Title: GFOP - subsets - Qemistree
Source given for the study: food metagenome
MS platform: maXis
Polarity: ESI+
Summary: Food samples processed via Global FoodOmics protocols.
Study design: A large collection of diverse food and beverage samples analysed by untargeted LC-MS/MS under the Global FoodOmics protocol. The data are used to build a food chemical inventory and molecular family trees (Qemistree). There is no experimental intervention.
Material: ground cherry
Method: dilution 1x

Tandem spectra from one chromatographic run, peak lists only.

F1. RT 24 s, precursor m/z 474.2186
<Mz>85.0290 86.0979 88.0399 116.0345 127.0396 132.1012 133.1048 134.0442 136.0617 137.0607 153.0421 175.0881 200.0433 215.0302 268.1034 269.1050 287.0474 291.0002</Mz>
<int>0.030 0.404 0.034 0.042 0.090 1.000 0.131 0.277 0.466 0.037 0.070 0.031 0.041 0.037 0.178 0.034 0.033 0.037</int>

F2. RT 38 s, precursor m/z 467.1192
<Mz>97.0256 129.0540 130.0536 145.0480 232.0341 242.0989 259.0785 347.0955 348.0994 465.1558 467.1179</Mz>
<int>0.034 0.156 0.040 0.037 0.040 0.048 0.069 1.000 0.135 0.168 0.365</int>

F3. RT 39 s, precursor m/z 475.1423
<Mz>86.0980 191.0407 347.0970 447.1495 475.1436</Mz>
<int>0.040 0.043 0.226 0.062 1.000</int>

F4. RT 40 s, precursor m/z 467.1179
<Mz>127.0383 129.0541 148.0617 259.0772 273.0964 347.0943 348.0973 349.1017 465.1560 467.1208</Mz>
<int>0.038 0.078 0.037 0.033 0.041 1.000 0.183 0.041 0.131 0.364</int>

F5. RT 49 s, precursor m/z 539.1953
<Mz>177.0565 213.0747 243.0468 278.0850 313.0869 317.0680 317.1211 318.1224 319.0774 321.0979 345.0285 347.1260 377.1465 379.0959 539.1948</Mz>
<int>0.029 0.015 0.053 0.025 0.015 0.024 0.225 0.031 0.021 0.040 0.014 0.019 0.030 0.022 1.000</int>

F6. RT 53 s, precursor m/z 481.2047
<Mz>188.0718 259.1185 277.1287 278.1326 302.1253 303.1311 319.1513 320.1531 347.0967 479.1827 481.1997</Mz>
<int>0.103 0.064 0.875 0.111 0.272 0.037 1.000 0.142 0.077 0.043 0.177</int>

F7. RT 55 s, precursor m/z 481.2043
<Mz>188.0686 205.0974 231.0740 259.1154 277.1297 278.1326 284.1104 302.1244 319.0901 319.1516 320.1518 347.0936 481.2036</Mz>
<int>0.075 0.034 0.031 0.057 0.659 0.125 0.037 0.190 0.042 1.000 0.183 0.053 0.132</int>

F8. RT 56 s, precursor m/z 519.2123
<Mz>146.0610 159.0922 177.0541 188.0710 189.0734 205.0985</Mz>
<int>0.142 0.077 0.047 1.000 0.149 0.298</int>

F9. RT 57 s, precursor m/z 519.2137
<Mz>144.0829 146.0601 188.0704 189.0752 205.0967 206.1005</Mz>
<int>0.046 0.124 1.000 0.188 0.273 0.040</int>

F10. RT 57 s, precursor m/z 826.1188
<Mz>188.0702 189.0722 205.0970 622.0290 623.0316</Mz>
<int>0.249 0.033 0.141 1.000 0.147</int>

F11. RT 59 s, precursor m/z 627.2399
<Mz>129.0544 130.0594 146.0606 188.0700 189.0727 205.0344 205.0966 206.1005 291.1088 292.1112 542.0114 623.0247 624.0358 625.0370</Mz>
<int>0.893 0.136 0.069 0.897 0.084 0.032 0.370 0.038 0.128 0.048 0.046 0.064 1.000 0.140</int>

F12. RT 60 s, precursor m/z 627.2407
<Mz>129.0553 146.0603 188.0712 189.0759 205.0963 206.1017 291.1002 478.0083 540.9960 542.0112 560.0195 623.0366 624.0333 625.0380</Mz>
<int>0.630 0.080 0.668 0.069 0.153 0.050 0.084 0.047 0.032 0.094 0.044 0.079 1.000 0.213</int>

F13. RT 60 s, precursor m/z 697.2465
<Mz>146.0601 159.0913 188.0703 189.0746 205.0959 206.1016 337.1046</Mz>
<int>0.065 0.055 1.000 0.119 0.328 0.064 0.044</int>

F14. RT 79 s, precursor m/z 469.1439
<Mz>146.0598 147.0625 174.0537 175.0565 192.0660 243.0776 261.0837 289.0821 307.0938</Mz>
<int>1.000 0.119 0.398 0.037 0.039 0.045 0.056 0.093 0.191</int>

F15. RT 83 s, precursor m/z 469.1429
<Mz>134.0441 146.0597 147.0652 174.0555 175.0579 192.0636 261.0855 262.0857 289.0874 307.0937 308.0898 349.0663 363.0508</Mz>
<int>0.046 1.000 0.101 0.351 0.052 0.050 0.089 0.031 0.051 0.221 0.039 0.042 0.037</int>

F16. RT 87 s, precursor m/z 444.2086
<Mz>85.0291 97.0294 127.0377 145.0494 146.0533 158.9955 163.0573 177.0083 203.0214 219.0165 237.0258 245.0307 259.0773 279.0359 280.0368 345.0534 347.0949 363.0580</Mz>
<int>0.327 0.151 0.402 0.397 0.086 0.138 0.113 0.207 0.125 0.137 0.160 0.086 0.060 0.127 0.058 0.078 1.000 0.136</int>

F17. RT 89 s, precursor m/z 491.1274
<Mz>131.0483 145.0496 156.0284 163.0385 214.0493 220.0936 222.1114 234.1161 238.1057 308.1999 326.2100 329.0726 330.0748 331.0842 449.1674 470.2272 489.2530 491.1285</Mz>
<int>0.144 0.051 0.080 0.203 0.145 0.101 0.124 0.050 0.088 0.068 0.084 1.000 0.221 0.051 0.073 0.054 0.051 0.053</int>

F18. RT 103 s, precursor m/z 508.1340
<Mz>85.0295 127.0377 145.0479 147.0420 165.0560 259.0779 347.0953 348.0959 363.0594</Mz>
<int>0.042 0.037 0.048 0.131 0.105 0.060 1.000 0.109 0.033</int>

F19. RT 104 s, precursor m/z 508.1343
<Mz>85.0313 97.0298 127.0399 145.0492 147.0440 165.0565 203.0558 259.0797 279.0369 347.0952 348.0995</Mz>
<int>0.039 0.038 0.037 0.053 0.117 0.068 0.033 0.047 0.032 1.000 0.116</int>

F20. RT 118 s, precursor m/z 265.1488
<Mz>89.0387 98.9747 117.0329 119.0488 119.0843 128.9858 131.0843 145.0276 145.1033 146.0302 147.0435 149.0591 159.0804 177.0543 178.0582 187.1084 219.0157 237.0285</Mz>
<int>0.044 0.066 0.232 0.085 0.048 0.046 0.043 0.897 0.041 0.073 0.196 0.290 0.063 1.000 0.064 0.046 0.079 0.134</int>

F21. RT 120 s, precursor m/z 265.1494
<Mz>91.0541 98.9749 110.9763 117.0327 119.0491 119.0844 131.0843 135.0809 145.0284 146.0295 147.0435 149.0591 158.0701 163.0379 177.0541 178.0562 219.0165 237.0273</Mz>
<int>0.034 0.033 0.040 0.170 0.058 0.041 0.031 0.045 0.769 0.079 0.143 0.204 0.036 0.033 1.000 0.077 0.101 0.121</int>

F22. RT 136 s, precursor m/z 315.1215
<Mz>105.0345 106.0376 145.0356 149.0599 150.0649 163.0409 237.0268 299.0448</Mz>
<int>0.387 0.041 0.058 1.000 0.091 0.119 0.038 0.053</int>

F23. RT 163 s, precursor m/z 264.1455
<Mz>89.0399 112.1122 117.0325 129.1353 135.0432 136.0502 145.0287 146.0277 163.0392 164.0426 220.0988</Mz>
<int>0.042 0.097 0.094 0.059 0.323 0.063 0.175 0.043 1.000 0.053 0.138</int>

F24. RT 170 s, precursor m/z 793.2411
<Mz>641.1927 642.2098 793.2388</Mz>
<int>0.153 0.036 1.000</int>

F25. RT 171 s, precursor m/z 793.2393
<Mz>145.0464 291.0844 329.0801 405.1047 409.1143 453.1443 479.1388 509.1520 598.2329 641.1887 642.1901 643.1768 657.1560 793.2359</Mz>
<int>0.015 0.014 0.013 0.015 0.016 0.015 0.014 0.012 0.013 0.186 0.029 0.014 0.018 1.000</int>

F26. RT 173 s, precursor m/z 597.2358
<Mz>127.0382 163.0788 259.0753 307.1093 337.1072 435.1828 597.2377</Mz>
<int>0.032 0.054 0.031 0.048 0.032 0.062 1.000</int>

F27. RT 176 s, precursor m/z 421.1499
<Mz>185.0395 187.0403 257.0966 263.0880 329.1217 357.1524 358.1513 406.1293 421.1514</Mz>
<int>0.057 0.085 0.128 0.043 0.396 1.000 0.105 0.107 0.848</int>

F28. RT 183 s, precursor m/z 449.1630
<Mz>131.0500 145.0471 163.0392 317.1187 449.1628</Mz>
<int>0.037 0.030 0.050 0.102 1.000</int>

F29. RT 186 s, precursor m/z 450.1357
<Mz>185.0446 207.0643 317.0829 317.1198 318.1001 344.0993 450.1383</Mz>
<int>0.052 0.072 0.135 0.063 0.052 0.081 1.000</int>

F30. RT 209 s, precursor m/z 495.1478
<Mz>219.0169 237.0264 259.0789 279.0378 347.0945 348.0979 495.1476</Mz>
<int>0.045 0.030 0.045 0.065 1.000 0.153 0.442</int>

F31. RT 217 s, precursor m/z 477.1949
<Mz>133.0869 135.1199 145.0526 151.0784 162.0567 177.1090 313.1616 314.1591 315.1388 335.0918 345.1524 389.1396 475.2152 477.1946</Mz>
<int>0.073 0.020 0.021 0.020 0.024 0.021 0.163 0.032 0.028 0.023 0.061 0.064 0.032 1.000</int>

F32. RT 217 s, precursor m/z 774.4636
<Mz>114.0917 115.0939 124.1105 142.1209 145.0491 289.2189 432.3420 459.2168 581.2397 582.2449 597.2081 622.0236 738.4454 739.4349 756.4556 757.4566 758.4506 774.4638</Mz>
<int>0.217 0.014 0.029 0.016 0.017 0.013 0.010 0.012 0.070 0.016 0.012 0.011 0.019 0.010 0.174 0.059 0.014 1.000</int>

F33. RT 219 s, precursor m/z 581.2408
<Mz>419.1886 517.2267 578.2552 581.2388</Mz>
<int>0.041 0.059 0.052 1.000</int>

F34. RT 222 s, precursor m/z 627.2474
<Mz>85.0297 143.0689 145.1005 147.1174 159.1159 235.1505 253.1569 263.1416 281.1536 282.1567 299.1636 317.1738 379.1206 397.1319 398.1353 542.0056 624.0331 625.0361</Mz>
<int>0.137 0.059 0.057 0.119 0.082 0.058 0.075 0.093 0.299 0.059 0.304 0.124 0.205 0.473 0.091 0.086 1.000 0.187</int>

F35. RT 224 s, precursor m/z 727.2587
<Mz>122.0270 132.0127 207.0684 281.1489 299.1715 377.2082 420.1768 433.2342 509.2473 527.2599 572.2645 629.2923 630.3023 647.3024 648.3069 649.3016 710.3217 727.2615</Mz>
<int>0.069 0.096 0.064 0.098 0.061 0.070 0.079 0.077 0.059 0.152 0.071 0.265 0.071 1.000 0.384 0.096 0.091 0.516</int>

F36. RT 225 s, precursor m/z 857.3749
<Mz>145.0610 217.0810 251.0690 281.1543 299.1662 710.3253 719.3217 765.3310 766.3281 783.3355 821.3556 822.3573 838.3746 839.3645 840.3665 841.3663 842.3718 857.3759</Mz>
<int>0.037 0.059 0.047 0.094 0.043 0.039 0.055 0.082 0.045 0.036 0.081 0.041 0.038 1.000 0.535 0.194 0.038 0.167</int>

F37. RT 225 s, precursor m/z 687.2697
<Mz>147.1180 159.1157 163.0392 219.1016 220.1003 253.1618 281.1542 291.1714 293.1853 299.1644 309.2040 317.1760 379.1242 397.1332 398.1383 527.2883 529.3008 685.2700</Mz>
<int>0.084 0.094 0.132 1.000 0.286 0.091 0.282 0.463 0.154 0.144 0.094 0.157 0.101 0.522 0.136 0.207 0.210 0.184</int>

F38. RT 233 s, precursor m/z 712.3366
<Mz>171.0805 263.1424 265.1582 266.1620 303.1750 317.1914 343.2056 361.2143 386.1818 399.2343 417.2373 435.2548 482.2376 538.2633 556.2745 676.3131 677.3127 694.3234</Mz>
<int>0.430 0.400 1.000 0.160 0.148 0.168 0.144 0.169 0.144 0.165 0.121 0.174 0.120 0.135 0.174 0.346 0.125 0.133</int>

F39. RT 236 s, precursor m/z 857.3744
<Mz>251.0663 281.1550 377.2108 420.1837 433.2315 525.2325 576.2648 710.3240 719.3154 765.3227 766.3295 778.3531 821.3583 838.3820 839.3661 840.3696 841.3718 857.3845</Mz>
<int>0.058 0.082 0.054 0.068 0.057 0.063 0.048 0.054 0.052 0.070 0.057 0.059 0.084 0.134 1.000 0.446 0.172 0.081</int>

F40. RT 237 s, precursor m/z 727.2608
<Mz>145.0513 281.1505 420.1871 509.2471 527.2646 554.2640 555.2569 573.2709 590.2791 611.2844 629.2949 630.2969 647.3044 648.3094 649.3043 650.3069 710.3249 727.2608</Mz>
<int>0.038 0.093 0.047 0.049 0.076 0.045 0.042 0.064 0.043 0.042 0.252 0.112 1.000 0.325 0.068 0.048 0.071 0.781</int>

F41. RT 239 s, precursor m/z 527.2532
<Mz>125.0943 143.1055 151.1109 195.1739 213.1877 215.1623 216.1611 236.1663 241.1765 335.0953 337.1086 367.2119 395.2060 525.2306 527.2474</Mz>
<int>0.140 0.137 0.042 0.044 0.051 0.146 0.044 0.152 0.057 0.042 0.045 0.056 0.041 0.362 1.000</int>

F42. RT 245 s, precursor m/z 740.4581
<Mz>177.0539 429.1651 737.3204 740.4611</Mz>
<int>0.027 0.036 0.033 1.000</int>

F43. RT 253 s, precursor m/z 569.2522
<Mz>127.0378 145.0488 271.2067 279.0370 289.2137 317.1707 326.1704 363.0604 381.0728 423.0775 441.0937 479.2210 488.2267 488.7288 489.2343 497.2348 527.2441 569.2532</Mz>
<int>0.044 0.047 0.043 0.073 0.030 0.033 0.026 0.030 0.034 0.042 0.038 0.027 0.101 0.051 0.026 0.032 0.034 1.000</int>

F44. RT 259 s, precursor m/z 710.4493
<Mz>145.0478 171.0766 265.1621 271.2076 365.1377 451.2681 488.2204 710.4478</Mz>
<int>0.012 0.010 0.016 0.012 0.011 0.010 0.028 1.000</int>

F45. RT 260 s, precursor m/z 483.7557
<Mz>85.0301 98.0970 109.0292 127.0384 137.0597 145.0488 177.0056 187.0609 189.1493 205.0685 279.0369 305.0812 306.0861 337.1074 338.1100 416.3544 434.3644 483.7554</Mz>
<int>0.035 0.039 0.041 0.112 0.064 0.051 0.030 0.055 0.025 0.053 0.024 0.111 0.027 0.134 0.024 0.104 0.102 1.000</int>

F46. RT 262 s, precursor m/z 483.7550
<Mz>73.0651 89.0612 98.0970 99.0811 117.0912 127.0406 145.0486 187.0606 189.1486 205.0741 261.0959 279.0382 305.0823 337.1083 416.3560 417.3618 434.3644 483.7543</Mz>
<int>0.068 0.081 0.104 0.149 0.197 0.152 0.105 0.107 0.154 0.089 0.082 0.071 0.074 0.151 0.123 0.069 0.149 1.000</int>

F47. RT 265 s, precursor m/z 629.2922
<Mz>171.1158 383.2930 423.1089 495.2368 509.2476 555.2689 629.2935</Mz>
<int>0.036 0.037 0.041 0.040 0.120 0.042 1.000</int>

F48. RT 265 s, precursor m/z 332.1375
<Mz>105.0350 109.0985 149.0583 150.0634</Mz>
<int>0.160 0.060 1.000 0.127</int>

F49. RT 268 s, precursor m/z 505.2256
<Mz>133.1004 161.1308 279.0323 373.1871 389.1457 487.2196 502.2286 503.2272 505.2282</Mz>
<int>0.057 0.048 0.050 0.091 0.070 0.067 0.061 0.047 1.000</int>

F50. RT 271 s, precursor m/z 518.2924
<Mz>337.1028 396.3254 398.3401 399.3451 400.3484 516.2748 518.2897</Mz>
<int>0.024 0.048 0.164 0.061 0.013 0.188 1.000</int>

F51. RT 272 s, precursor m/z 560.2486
<Mz>145.0503 161.1311 237.0263 255.2094 256.2105 263.0591 272.0657 277.0006 279.0384 285.2596 363.0600 381.0686 399.3250 423.0808 424.0858 441.0908 442.0969 471.2251</Mz>
<int>0.068 0.080 0.071 0.463 0.072 0.073 0.096 0.073 0.172 0.064 0.192 0.138 0.081 1.000 0.155 0.957 0.153 0.120</int>

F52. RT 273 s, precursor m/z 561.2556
<Mz>127.0398 161.1337 237.0279 255.2108 256.2125 263.0580 277.0027 279.0373 345.0484 363.0597 381.0724 399.3272 423.0798 424.0851 441.0918 442.0962 443.0952 561.2562</Mz>
<int>0.077 0.092 0.090 0.472 0.103 0.086 0.074 0.178 0.088 0.219 0.228 0.074 0.965 0.145 1.000 0.154 0.068 0.434</int>

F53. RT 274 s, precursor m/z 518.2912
<Mz>398.3419 399.3456 400.3482 416.3526 417.3559 436.3187 496.3097 497.3129 515.2827 515.7849 516.2850 516.7841 518.2914</Mz>
<int>0.181 0.056 0.008 0.044 0.014 0.007 0.042 0.011 0.055 0.046 0.029 0.011 1.000</int>

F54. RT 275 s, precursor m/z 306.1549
<Mz>56.9683 98.0967 136.9209 154.9323 161.1319 172.9420 174.9397 190.9534 192.9515 195.9578 208.9625 213.9695</Mz>
<int>0.049 0.200 0.559 0.781 0.043 0.916 0.037 1.000 0.045 0.065 0.287 0.095</int>

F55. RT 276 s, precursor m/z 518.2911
<Mz>98.0966 398.3415 399.3452 400.3478 416.3512 417.3563 435.3660 436.3182 496.3088 497.3127 515.2836 515.7840 516.2843 518.2912</Mz>
<int>0.009 0.174 0.054 0.008 0.023 0.011 0.006 0.006 0.014 0.005 0.029 0.023 0.014 1.000</int>

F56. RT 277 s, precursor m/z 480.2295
<Mz>161.1306 189.0061 201.0071 219.0170 237.0274 255.0390 255.2099 256.2115 261.0280 279.0387 280.0450 291.0412 308.1632 309.0494 309.1707 318.1766 321.0473 399.3247</Mz>
<int>0.138 0.060 0.103 0.145 0.324 0.093 0.395 0.071 0.196 1.000 0.096 0.051 0.049 0.082 0.094 0.052 0.080 0.048</int>

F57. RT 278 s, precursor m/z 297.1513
<Mz>98.0958 136.9201 154.9323 172.9443 190.9536 208.9596</Mz>
<int>0.372 0.532 0.873 0.879 1.000 0.322</int>

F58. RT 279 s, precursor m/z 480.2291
<Mz>161.1330 215.1796 219.0157 231.0172 237.0283 255.0372 255.2091 256.2151 261.0292 279.0386 280.0399 308.1634 309.0511 309.1732 317.1698 321.0491 397.3098 480.2347</Mz>
<int>0.134 0.074 0.252 0.062 0.339 0.094 0.482 0.137 0.307 1.000 0.094 0.187 0.106 0.151 0.120 0.116 0.074 0.081</int>

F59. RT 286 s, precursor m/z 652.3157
<Mz>99.0443 337.1045 338.1097 339.1111 493.2676 511.2722 512.2648 556.2637 560.2408 571.2853 572.2944</Mz>
<int>0.068 1.000 0.215 0.039 0.050 0.196 0.085 0.038 0.063 0.312 0.044</int>

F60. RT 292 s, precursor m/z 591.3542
<Mz>115.0752 121.0639 121.1013 147.0804 157.0643 159.0806 167.1053 171.0799 173.0968 267.1739 268.1778 269.1816 273.2202 289.2171 335.0936 429.2998 430.3009 589.2307</Mz>
<int>0.034 0.041 0.036 0.037 0.090 0.034 0.035 0.044 0.036 1.000 0.218 0.034 0.075 0.033 0.035 0.135 0.038 0.049</int>

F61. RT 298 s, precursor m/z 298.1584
<Mz>98.0969 136.9203 154.9325 172.9418 190.9519 208.9656</Mz>
<int>0.496 0.593 0.816 1.000 0.794 0.190</int>

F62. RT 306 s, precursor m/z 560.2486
<Mz>177.0086 193.0843 263.0580 279.0368 321.0542 343.1768 345.0934 406.1963 406.6946 416.2011 479.2206 479.7242 480.2292 487.2220 487.7223 525.1187 547.3001 560.2467</Mz>
<int>0.046 0.094 0.151 0.069 0.078 0.051 0.045 0.128 0.070 0.042 0.271 0.181 0.069 0.220 0.118 0.048 0.047 1.000</int>

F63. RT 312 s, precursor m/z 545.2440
<Mz>158.9955 279.0377 337.1031 343.6754 353.2301 354.2319 387.2014 406.1914 406.6914 407.1967 416.1979 416.7104 479.2219 479.7239 480.2252 480.7238 500.2530 545.2394</Mz>
<int>0.099 0.081 0.095 0.062 0.070 0.058 0.063 0.319 0.149 0.078 0.074 0.060 1.000 0.626 0.146 0.106 0.057 0.569</int>

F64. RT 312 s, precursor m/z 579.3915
<Mz>161.1330 255.2108 256.2122 273.2215 274.2251 275.2306 285.2641 417.3385 418.3398 487.2169 487.7265 579.3862</Mz>
<int>0.100 0.230 0.039 1.000 0.284 0.037 0.037 0.374 0.136 0.081 0.031 0.031</int>

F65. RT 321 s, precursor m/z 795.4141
<Mz>145.0491 163.0609 271.2035 289.2148 406.1929 406.6938 407.1971 414.3091 431.3177 630.3539 711.3818 711.8799 712.3818 792.4054 792.9064 793.4077 793.9075 795.4151</Mz>
<int>0.017 0.010 0.012 0.020 0.127 0.060 0.014 0.009 0.009 0.008 0.024 0.017 0.009 0.176 0.191 0.103 0.048 1.000</int>

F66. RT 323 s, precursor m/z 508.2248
<Mz>127.0402 145.0502 158.9974 177.0065 187.0591 203.0370 212.0428 263.0597 284.0630 293.0706 343.1767 343.6810 406.1935 406.6961 407.1957 427.1988 427.6980 508.2247</Mz>
<int>0.048 0.036 0.058 0.084 0.030 0.035 0.067 0.097 0.105 0.095 0.113 0.044 0.423 0.216 0.047 0.097 0.034 1.000</int>

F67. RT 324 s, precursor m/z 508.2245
<Mz>158.9959 177.0072 203.0364 212.0429 237.0262 263.0588 284.0643 293.0695 321.0448 343.1785 343.6781 397.1892 406.1928 406.6939 407.1936 427.1997 465.0910 508.2245</Mz>
<int>0.088 0.116 0.080 0.148 0.047 0.095 0.197 0.124 0.058 0.165 0.048 0.059 0.545 0.275 0.091 0.134 0.053 1.000</int>

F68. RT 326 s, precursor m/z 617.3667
<Mz>287.9501 289.9396 331.9568 351.9611 353.9552 373.9664 391.9757 393.9702 413.9792 415.9722 455.9872 475.9940 477.9884 540.0063 558.0151 599.3576 600.3547 617.3657</Mz>
<int>0.038 0.073 0.129 0.067 0.049 0.041 0.031 0.190 0.099 0.161 0.156 0.170 0.392 1.000 0.323 0.225 0.066 0.953</int>

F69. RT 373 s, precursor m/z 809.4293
<Mz>413.2019 413.3018 413.7045 414.2119 622.0343 806.4246 806.9243 807.4264 809.4305</Mz>
<int>0.056 0.011 0.027 0.011 0.010 0.041 0.030 0.028 1.000</int>

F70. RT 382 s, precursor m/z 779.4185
<Mz>184.0724 398.1966 437.1925 438.1873 776.4097 776.9155 777.4089 779.4211</Mz>
<int>0.072 0.020 0.120 0.018 0.038 0.033 0.042 1.000</int>

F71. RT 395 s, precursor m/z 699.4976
<Mz>119.0883 121.1038 147.1205 183.0458 239.2350 261.2170 313.2734 317.2538 421.2677 573.4878 574.4145 574.4926 575.4950</Mz>
<int>0.059 0.078 0.049 0.078 0.049 0.111 0.117 0.073 0.065 1.000 0.049 0.385 0.070</int>

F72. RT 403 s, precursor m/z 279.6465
<Mz>86.0966 104.1080 112.9916 118.9214 124.9986 131.0031 136.9284 139.0293 154.9411 162.9443 172.9509 180.9592 181.0264 184.0736 190.9599 198.9687 216.9783 240.0980</Mz>
<int>0.220 0.388 0.138 0.121 0.568 0.139 0.161 0.117 0.179 0.112 0.105 0.243 0.255 1.000 0.128 0.154 0.293 0.453</int>

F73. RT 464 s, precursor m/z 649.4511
<Mz>337.1036 338.1070 649.4491</Mz>
<int>0.194 0.034 1.000</int>

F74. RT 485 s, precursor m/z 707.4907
<Mz>184.0704 337.1064 365.1032 365.1383 707.4926</Mz>
<int>0.015 0.014 0.026 0.014 1.000</int>
